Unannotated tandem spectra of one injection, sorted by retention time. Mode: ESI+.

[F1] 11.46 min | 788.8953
186.1309 10
243.1607 9
373.7510 8
409.2839 7
431.3022 7
438.2990 7
533.8613 9
547.3734 7
725.5220 10
740.1955 17
740.5274 23
740.8638 22
741.1967 18
788.8942 100

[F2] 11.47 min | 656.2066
245.1270 12
313.7158 13
349.2267 13
388.7766 15
402.2661 14
455.7955 14
460.3140 22
494.3343 12
518.8605 16
562.3724 17
612.9385 15
650.9424 13
653.4141 13
656.2057 100

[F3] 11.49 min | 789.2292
389.2593 5
405.2552 6
409.2730 5
417.7757 5
447.3052 6
505.3406 7
725.5167 5
726.1974 5
740.2009 5
740.5341 6
740.8611 17
741.1978 7
753.5382 5
789.2298 100

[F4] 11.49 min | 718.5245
186.1322 50
380.7596 92
409.2773 94
410.2839 52
438.3025 69
438.8074 56
447.3077 88
467.3234 68
467.8268 100
496.3452 58
505.3507 62
525.8734 50
563.3920 57
583.4086 55

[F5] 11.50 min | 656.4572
319.1946 21
389.2677 26
431.3018 32
438.8444 22
445.9696 22
447.2986 23
449.9626 25
491.4402 25
534.3556 22
599.4166 26
621.4329 27
634.1286 22
646.4155 24
656.4612 100

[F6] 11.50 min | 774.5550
409.2738 8
424.2805 9
438.3075 7
525.3662 8
598.3997 8
725.5266 20
725.8517 37
726.1316 9
726.1858 40
726.5214 20
726.8572 11
727.1946 7
773.0470 8
774.5541 100

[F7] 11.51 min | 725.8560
351.2358 4
380.2585 3
389.2633 3
409.2798 6
438.3002 4
438.8000 3
447.3077 4
467.3236 3
467.8248 3
496.3462 4
525.3701 4
621.4401 2
679.4822 3
725.8555 100

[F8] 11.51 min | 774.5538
117.0953 6
389.2612 9
395.2668 6
409.2669 6
438.2964 11
453.3087 7
482.3242 6
540.3764 8
725.5223 12
725.8535 36
726.1912 15
726.5268 13
726.8608 10
774.5540 100

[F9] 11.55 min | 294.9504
90.9816 6
115.9678 100
116.0255 7
116.9782 8
117.9632 66
133.9800 7
143.0715 10
148.9616 6
158.9688 14
166.1355 7
218.8882 6
232.9606 7
242.9791 6
279.1416 8

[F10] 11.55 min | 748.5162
226.9674 8
273.1917 8
380.2609 8
725.2835 8
725.5213 80
725.6425 9
725.8553 82
726.1979 100
726.5238 54
726.7466 8
726.8524 20
745.5339 16
745.8632 9
746.1709 9

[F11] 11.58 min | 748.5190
244.1772 9
374.2396 9
676.0616 9
725.5200 64
725.8589 100
726.1853 72
726.4602 10
726.5336 34
726.8588 17
727.1817 12
744.8601 14
745.2036 13
745.5367 18
745.8141 9

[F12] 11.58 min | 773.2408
197.1243 15
395.2681 11
424.2863 13
438.3032 18
453.3127 14
482.3306 11
525.3717 13
569.9005 11
700.0011 12
725.5233 76
725.8565 100
726.1919 64
726.5272 22
726.8618 17

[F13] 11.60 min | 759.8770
99.0813 8
268.1772 8
409.7863 9
438.3019 8
460.3149 8
461.3253 8
467.3318 13
489.3406 11
607.4202 10
665.4588 13
679.4874 9
737.5255 15
741.1630 10
759.8774 100

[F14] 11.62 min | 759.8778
87.0445 7
115.0805 6
215.1504 6
373.7464 6
375.2473 9
380.2519 7
402.7809 7
431.2947 9
447.3082 9
525.3641 6
547.3763 6
554.3856 8
740.5208 15
759.8754 100

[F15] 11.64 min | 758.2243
117.0947 56
215.1514 46
380.2505 51
380.2610 60
389.2639 47
431.2997 52
438.3026 43
447.3076 42
489.3369 100
496.3447 76
518.3570 72
563.3911 46
679.4745 68
718.5000 43

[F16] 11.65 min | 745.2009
313.2092 7
389.2633 11
438.2972 11
447.3026 11
622.4396 7
679.4691 8
725.5162 47
725.8534 29
726.1900 14
726.5118 12
726.8668 8
741.2177 7
742.1840 9
745.2027 100

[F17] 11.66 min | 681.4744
126.0309 21
349.2242 21
380.2616 31
388.2557 29
402.7728 21
419.2888 24
425.9421 23
438.2921 22
446.7961 23
533.8721 20
645.4341 21
657.4289 21
664.1336 21
681.4749 100

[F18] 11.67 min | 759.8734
221.0064 3
380.2555 4
409.2771 3
410.2833 3
429.2856 3
438.2997 4
460.3164 4
467.3192 3
489.3360 4
525.8658 3
547.3722 2
576.9081 3
679.4827 3
759.8746 100

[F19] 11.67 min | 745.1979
117.0943 8
380.2578 7
409.2783 9
438.3020 11
447.3051 12
467.3161 7
467.8268 11
496.3409 10
554.3849 7
621.4329 11
725.5156 10
725.8553 10
726.1883 9
745.1999 100

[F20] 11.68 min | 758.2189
237.1641 80
361.1787 71
373.2461 70
402.2691 93
447.3060 73
467.3225 74
496.3372 94
497.3479 90
525.3674 82
679.4835 87
723.5000 77
724.5103 94
737.5218 100
753.8367 76

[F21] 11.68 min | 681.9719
349.2075 21
373.7388 24
396.2671 35
417.2776 25
426.9451 34
454.2891 21
519.0103 21
525.3521 22
533.8616 25
583.4046 23
640.2911 22
677.7986 25
679.4730 23
681.9706 100

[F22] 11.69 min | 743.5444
302.2134 52
351.2310 91
400.2691 51
409.7761 95
438.3016 57
496.3450 85
505.3525 54
583.4012 64
679.4736 67
737.5266 56
740.1962 63
740.2491 77
740.5251 100
740.8649 83

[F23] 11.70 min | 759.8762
117.0933 3
175.1398 3
179.1220 4
373.2448 5
380.2544 3
402.2705 3
409.2761 5
431.2906 4
460.3192 3
564.3843 3
607.4230 4
621.4362 4
665.4640 3
759.8774 100

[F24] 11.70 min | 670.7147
151.0866 46
239.1597 26
439.3123 29
444.2992 26
468.3107 26
511.3541 29
519.3540 26
519.8497 34
533.3713 26
569.9219 30
595.4161 40
667.4199 36
667.7861 27
670.7104 100

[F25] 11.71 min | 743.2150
244.1730 57
351.2278 48
389.2635 54
409.2799 81
438.3004 97
438.8061 80
439.3050 58
447.3080 48
467.3198 63
496.3428 100
554.3928 53
621.4382 53
740.1901 75
740.8536 70

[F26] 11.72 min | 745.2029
117.0947 4
175.1383 4
351.2390 4
380.2556 7
389.2634 5
409.2758 4
438.3020 9
467.3252 5
496.3493 4
524.3586 4
525.3665 4
725.5233 4
726.1769 4
745.2032 100

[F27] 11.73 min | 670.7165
99.0825 13
225.0451 12
439.7903 14
450.9668 14
460.3067 16
538.3935 13
562.3975 14
569.3824 17
584.8894 13
613.4352 17
651.4393 17
667.4310 18
668.4336 23
670.7164 100

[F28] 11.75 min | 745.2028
342.2320 3
389.2625 3
409.2804 7
409.7790 3
438.3017 3
438.8027 3
447.3068 4
467.3235 6
467.8260 3
496.3447 4
505.3541 3
525.3702 3
737.5288 4
745.2010 100

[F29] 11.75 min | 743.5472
117.0933 39
157.1086 38
380.2576 41
409.2738 64
409.7829 44
447.3073 48
467.3275 43
467.8250 39
496.3453 100
525.8679 50
554.3892 58
621.4402 44
679.4830 40
737.5255 43

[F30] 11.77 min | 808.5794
359.7271 11
409.2767 12
438.3072 13
467.3311 13
562.4586 12
569.4391 10
649.4465 10
744.8761 18
745.1936 14
759.5509 13
759.8824 32
760.2103 21
760.5391 30
808.5776 100

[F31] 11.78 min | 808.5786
351.7371 10
467.8344 18
496.3508 11
504.3352 11
562.8954 10
637.4429 10
723.5007 12
729.0001 12
759.8752 19
760.2149 18
760.5492 12
760.8783 10
765.5388 14
808.5768 100

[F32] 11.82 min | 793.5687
82.0744 10
89.0649 10
201.1163 9
244.1729 9
563.3877 11
598.9244 9
744.5459 10
744.8710 54
745.1990 100
745.5317 34
745.8770 23
746.2141 12
746.8694 9
793.5654 28

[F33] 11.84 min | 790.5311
233.1207 13
303.1900 13
390.2644 14
424.2953 15
460.3107 16
482.3247 17
569.4010 19
627.9304 17
744.8652 100
745.2008 98
745.5361 79
745.8651 56
745.9225 14
746.2001 30

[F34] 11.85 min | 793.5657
157.1106 11
196.1459 13
273.2040 11
598.4028 19
707.2269 11
740.5479 11
744.8660 90
745.2041 72
745.5360 83
745.6891 11
745.8720 47
746.2093 12
767.5583 12
793.5650 100

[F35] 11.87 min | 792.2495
147.1133 11
438.2946 13
511.3587 11
511.8592 11
541.3684 11
576.4202 9
651.4518 10
744.8677 59
745.2003 100
745.3333 21
745.5406 54
745.8679 42
746.2006 20
746.5358 11

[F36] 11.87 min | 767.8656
398.9011 16
403.7758 14
740.4944 17
744.8593 83
745.2026 100
745.5360 68
745.7078 15
745.8624 58
746.2189 24
764.2156 24
764.5383 27
764.8812 19
765.2101 13
765.5317 18

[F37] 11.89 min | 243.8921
54.9549 9
100.1136 17
116.9715 9
117.9886 11
130.1644 14
142.1633 100
143.1672 14
148.0939 10
160.0926 9
172.1279 10
184.2145 10
187.2365 10
190.8916 10
242.2933 43

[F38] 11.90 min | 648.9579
97.0703 25
127.9286 24
185.0184 27
283.1577 23
402.7857 23
430.9592 22
489.3307 38
496.3444 23
497.3370 35
505.3448 28
598.9155 37
626.4293 24
645.4406 26
648.9574 100

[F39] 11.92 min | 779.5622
349.2768 14
389.2534 20
460.3151 17
467.3281 22
496.3353 18
497.3412 22
518.3575 21
538.8732 15
555.3945 15
680.3918 15
691.4943 14
737.5213 17
740.7807 14
779.5630 100

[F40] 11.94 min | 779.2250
244.1788 9
317.2083 10
409.2691 10
431.2868 15
447.3088 8
460.8286 13
505.3641 12
524.8663 8
663.4732 8
714.5944 8
745.5218 10
759.8748 8
776.7941 12
779.2214 100

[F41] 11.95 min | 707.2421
173.1019 21
255.0678 22
332.8952 19
416.9394 21
444.3037 19
466.8119 19
524.8480 19
548.8914 19
551.3766 20
596.0814 19
648.4835 19
649.9677 20
670.9653 19
707.2482 100

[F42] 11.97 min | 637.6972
165.0237 15
226.9502 23
228.2609 15
257.1789 16
301.0629 27
342.7329 15
351.2351 15
352.9100 20
354.1809 15
416.3081 16
565.4005 15
609.4266 19
623.4094 15
637.6937 100

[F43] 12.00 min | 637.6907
85.0682 25
99.0850 27
235.1617 21
333.2030 22
424.2933 22
489.3202 24
496.3315 23
526.3546 31
583.9103 34
584.9147 25
609.4028 23
611.7951 30
628.0945 21
637.6919 100

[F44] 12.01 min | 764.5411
117.0923 10
175.1365 8
380.2450 8
409.2796 7
438.2993 9
438.7997 11
448.3082 8
458.3020 7
496.3327 9
496.8372 9
583.8979 6
744.8549 8
745.1962 7
764.5385 100

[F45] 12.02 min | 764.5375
244.1684 9
248.1681 9
371.2481 7
409.2709 7
438.2948 7
439.3071 8
447.3053 9
467.3237 6
467.8166 8
496.3378 10
583.4297 9
745.1912 19
745.5244 6
764.5391 100

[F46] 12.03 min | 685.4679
135.0153 17
172.1124 17
180.1029 16
316.1923 16
417.2657 21
421.2846 23
439.2938 19
440.6598 17
468.3104 26
547.0507 18
548.3580 20
654.7982 20
670.4727 20
685.4700 100

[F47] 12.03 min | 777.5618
175.1379 100
186.1250 81
237.1565 72
244.1726 67
409.2761 84
438.2947 67
447.3117 74
460.3004 58
496.8501 70
518.3524 58
550.3705 69
564.3947 59
634.9335 65
774.2540 75

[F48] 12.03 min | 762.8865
117.0927 37
389.2581 38
409.2725 100
438.2948 63
439.2921 36
447.3105 32
496.3380 45
554.3779 43
612.4164 59
679.4592 33
680.4762 33
759.8703 40
760.5479 38
760.9899 35

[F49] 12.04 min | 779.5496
117.0924 12
175.1380 6
177.1236 9
373.2446 7
380.7532 8
389.2626 6
438.2982 10
447.2949 7
467.3147 6
467.8212 8
496.3411 8
519.3473 6
525.8621 6
779.5475 100

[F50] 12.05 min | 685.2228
314.1702 23
335.2128 21
394.2516 20
419.2634 21
438.3345 21
476.3194 30
510.3597 20
555.3710 24
569.8821 21
570.3726 20
613.4230 34
621.4064 22
674.6077 23
685.2233 100

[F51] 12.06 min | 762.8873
117.0925 49
186.1281 56
351.2343 52
380.7556 100
389.2557 70
438.3000 69
439.3007 50
467.3120 72
496.3346 65
525.3642 83
525.8603 51
563.3826 53
737.5127 91
759.8625 69

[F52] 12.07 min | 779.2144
117.0933 7
157.1079 5
335.2238 4
373.2559 5
402.2679 4
431.7800 4
467.8329 5
491.3373 4
496.3428 4
518.3396 4
547.8729 4
550.3710 4
777.0389 4
779.2159 100

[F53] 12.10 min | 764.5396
117.0919 5
186.1246 3
351.2333 4
380.7544 3
409.2772 3
438.2971 6
447.3055 5
467.3144 6
496.3374 4
496.8414 4
505.3422 4
583.4023 3
737.5161 5
764.5400 100

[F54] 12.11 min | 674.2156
151.0848 18
158.9667 23
388.2484 22
439.2893 23
467.3159 16
489.8349 21
490.3216 17
504.3370 23
507.3327 24
599.3936 17
613.4111 24
642.4473 19
668.1842 18
674.2181 100

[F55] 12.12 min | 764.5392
186.1263 4
233.1759 3
389.2566 3
409.2743 4
438.2972 5
438.8007 4
467.3205 4
496.3448 4
496.8401 4
525.3593 5
525.8597 4
554.3801 3
621.4301 5
764.5399 100

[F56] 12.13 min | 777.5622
175.1334 53
179.1158 40
351.2324 46
371.2449 59
431.2876 57
438.2923 61
447.3078 48
460.3041 100
460.8247 51
518.3471 52
525.3652 46
576.3909 41
577.3917 60
577.4218 41

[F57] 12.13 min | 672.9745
366.2309 79
437.2776 71
439.2920 88
453.3006 99
489.3311 100
528.3630 76
541.3371 74
547.3715 68
563.3843 67
611.6079 78
612.9138 71
670.1843 77
670.4434 67
670.9749 74

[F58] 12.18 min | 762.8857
117.0926 66
331.2138 36
351.2315 53
389.2565 52
400.2688 37
409.2734 48
409.7719 32
438.2965 52
467.3167 100
467.8170 40
525.8643 56
554.3734 46
679.4696 33
737.5106 51

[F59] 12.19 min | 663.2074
99.0808 24
117.0964 29
151.1040 25
158.9659 38
175.1060 25
292.2469 29
373.7420 28
432.7781 31
487.3378 27
525.2958 31
554.3320 24
555.8650 28
583.3699 27
663.2068 100

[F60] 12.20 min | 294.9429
83.0846 12
94.0680 12
99.9672 19
115.9649 100
117.9614 65
119.9544 15
125.9598 12
138.0018 12
156.9884 13
158.9660 15
211.9477 17
237.1283 12
254.2968 13
259.2367 14

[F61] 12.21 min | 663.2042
90.9798 17
216.1278 19
327.2232 24
373.7393 17
429.1644 21
473.9789 19
484.3182 17
493.9866 22
519.3342 23
576.4003 23
613.9240 22
659.6991 18
659.9340 19
663.2075 100

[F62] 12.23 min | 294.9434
99.0965 10
109.0994 10
115.9649 100
116.9743 15
117.9615 44
118.9632 16
119.9597 15
127.9600 9
133.9746 16
137.9691 11
158.9678 12
165.1292 10
211.9461 18
229.9596 11

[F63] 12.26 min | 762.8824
175.1385 52
380.2506 39
409.2734 60
438.2951 100
438.7979 54
467.3119 67
496.3348 61
496.8364 46
505.3509 43
525.8623 36
583.3995 47
679.4685 42
721.7393 37
737.5135 38

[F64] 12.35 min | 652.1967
87.0466 14
157.0205 14
183.0756 14
200.1072 14
315.1861 15
366.2279 16
438.2888 22
467.3215 14
493.3541 14
512.9966 14
515.0745 16
525.3695 17
554.3763 21
652.1965 100

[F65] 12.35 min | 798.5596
108.0821 11
344.2541 12
380.2603 12
400.2698 13
409.2737 12
460.2978 13
469.2077 12
480.3399 13
548.3787 14
634.9004 12
678.7619 13
742.0115 12
779.1812 14
798.5518 100

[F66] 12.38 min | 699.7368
108.0889 62
158.9651 71
258.1811 67
403.2514 100
429.4377 65
438.8028 60
453.2916 81
467.8137 100
486.8364 82
498.9825 63
524.3562 62
541.3550 80
566.0322 71
590.7343 75

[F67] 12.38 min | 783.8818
186.1293 17
215.1479 16
233.1771 11
410.2733 9
438.2845 10
438.7980 15
468.3298 13
496.3349 20
505.3395 12
515.0656 11
553.8719 10
758.3629 10
764.2385 11
783.8811 100

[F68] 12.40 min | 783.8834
157.1059 11
186.1284 10
196.0256 10
400.7742 13
409.2840 11
467.8229 10
496.3254 10
497.0755 11
525.8694 10
552.6896 10
743.7738 12
764.1984 17
764.8785 13
783.8846 100

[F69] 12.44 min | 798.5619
209.1473 9
235.1638 9
389.2559 9
431.2831 13
447.3101 11
460.8018 12
467.3108 10
468.3130 9
483.8980 9
505.3489 14
525.3723 14
526.3707 12
723.5037 10
798.5591 100

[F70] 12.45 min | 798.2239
99.0846 12
101.0634 12
175.1379 15
350.2895 13
389.2712 11
402.2615 14
447.3076 11
460.3071 14
489.3242 37
496.1053 14
547.9932 12
738.5230 12
758.2642 11
798.2224 100

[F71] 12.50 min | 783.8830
117.0941 5
351.2239 5
380.2495 5
389.2578 8
409.2698 5
438.2928 9
467.3152 5
487.3446 5
496.3379 14
496.8347 5
525.8574 5
583.8937 7
584.4014 5
783.8839 100

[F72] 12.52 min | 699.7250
87.0467 18
139.0805 18
295.2038 20
297.1985 16
351.2205 17
374.2336 23
380.7534 20
403.2613 19
441.2887 17
477.3070 17
525.3603 18
628.9211 19
640.1769 18
699.7300 100

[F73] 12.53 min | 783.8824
186.1261 7
273.1859 8
380.2579 8
409.2725 13
437.2884 5
438.2940 11
447.2990 9
467.3178 12
496.3392 11
525.3629 6
612.4081 5
621.4293 6
622.4210 5
783.8812 100

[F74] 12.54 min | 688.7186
144.0784 26
155.0869 24
354.2442 25
398.1265 25
405.2475 24
410.2533 36
438.7964 27
459.9655 26
496.8379 29
538.3811 24
620.9229 25
685.4549 25
686.5379 28
688.7191 100

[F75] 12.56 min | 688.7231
401.9326 15
410.2532 15
417.2529 20
426.2755 15
475.3209 23
487.8458 15
496.3475 17
499.6666 16
528.6852 15
570.3491 15
666.9379 22
681.1364 15
686.5013 16
688.7258 100

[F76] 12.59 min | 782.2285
186.1244 61
351.2300 45
380.2568 83
380.7504 62
389.2552 100
390.2549 48
409.2657 79
409.7757 61
467.3144 88
525.3618 47
553.3752 49
554.3895 49
554.8611 45
737.5063 66

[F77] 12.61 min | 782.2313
351.2275 70
409.2795 66
409.7753 100
438.7977 62
439.2960 67
467.3156 82
467.8145 73
496.3407 70
496.8381 79
525.3572 77
554.3876 92
670.4546 65
737.5128 65
779.2042 62

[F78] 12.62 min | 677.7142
100.0864 9
197.1187 10
247.8290 10
323.2112 11
409.7744 9
466.7997 9
505.3354 12
554.3746 13
569.8273 9
641.9484 15
646.4593 11
647.7792 11
663.4569 10
677.7089 100

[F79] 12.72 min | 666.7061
87.0448 19
255.0603 25
371.2485 20
373.2418 21
405.2585 41
409.2905 17
410.2458 17
410.7650 18
433.2778 17
487.9822 20
489.3313 24
496.3275 20
547.3648 23
666.7049 100

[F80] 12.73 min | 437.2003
90.9778 13
97.0294 17
175.0031 13
179.8355 12
185.0203 13
190.9265 15
199.0018 13
255.0643 22
265.1950 12
270.0636 13
273.1498 14
371.2538 13
435.3392 25
437.2015 100

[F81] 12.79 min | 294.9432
90.9784 14
115.9663 100
116.9704 16
117.9598 76
119.9587 19
121.0682 11
133.9757 17
134.9800 10
135.9753 14
150.9668 11
158.9646 26
160.9559 10
229.9569 16
231.9553 12

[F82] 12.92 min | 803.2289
115.0826 12
206.9905 12
221.0090 13
233.1824 18
247.8443 15
302.2088 14
342.7359 13
380.2474 20
409.7784 13
447.2949 12
496.3321 21
505.3391 18
525.3527 11
803.2274 100

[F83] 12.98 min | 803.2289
248.1700 14
313.2011 12
380.2484 13
409.2747 13
438.2881 20
438.7859 13
467.3143 24
524.8477 13
583.3999 16
583.8976 16
761.7661 12
773.0391 16
798.5109 13
803.2291 100

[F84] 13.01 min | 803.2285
175.1344 9
186.1194 6
313.2004 10
438.3067 6
438.7938 7
467.3154 14
468.3205 7
496.8259 7
525.3579 7
554.3831 8
563.3859 7
582.3896 9
762.2703 6
803.2245 100

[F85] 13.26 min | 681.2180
87.0427 20
344.2055 22
347.9741 22
358.2280 20
373.7594 20
426.2704 22
429.1566 20
430.2858 20
467.8229 26
473.9945 20
489.8182 20
557.3570 21
677.7924 20
681.2206 100

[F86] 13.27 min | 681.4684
351.2379 30
354.9810 27
358.2320 31
391.2272 30
409.2747 36
439.2832 30
468.0021 28
525.4348 32
565.3551 28
591.8984 32
663.4628 35
670.4686 30
671.4573 28
681.4652 100

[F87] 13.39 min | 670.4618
216.9812 11
292.0008 11
377.2457 12
380.2584 12
387.2440 12
446.2876 11
496.3380 12
562.3666 12
612.9124 15
641.4379 12
649.4410 12
667.4098 34
668.4258 19
670.4631 100

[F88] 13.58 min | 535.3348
90.9780 12
102.1310 11
140.0499 11
148.9894 11
155.0334 10
156.0400 11
179.0413 11
232.0757 10
301.2220 15
334.9844 12
453.0616 11
475.0767 13
477.2804 12
535.3293 100

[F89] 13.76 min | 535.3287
77.0393 14
90.9797 12
158.9597 12
233.0771 21
240.0052 17
243.0918 14
297.1127 13
301.2122 12
331.1653 12
335.1458 12
358.1727 12
369.1437 13
431.3599 15
535.3331 100

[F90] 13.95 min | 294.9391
90.9764 11
97.9525 15
98.9619 14
115.9642 100
117.9588 39
119.9609 12
120.9528 11
133.9750 26
142.0742 12
148.9660 18
153.0554 13
184.2019 12
193.0999 12
231.9540 16

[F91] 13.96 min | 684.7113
178.9276 13
283.8344 13
321.2010 14
332.2321 17
351.7143 14
353.2221 15
419.2961 14
463.2904 15
479.3013 13
526.3537 15
551.0186 14
561.3723 14
579.9525 15
684.7070 100

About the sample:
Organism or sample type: Mus musculus
MS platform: maXis
Treatment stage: Post-treatment
Treatment: drinking water only (control)
Time: day after treatment: d8
Method: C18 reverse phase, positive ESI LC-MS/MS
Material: feces
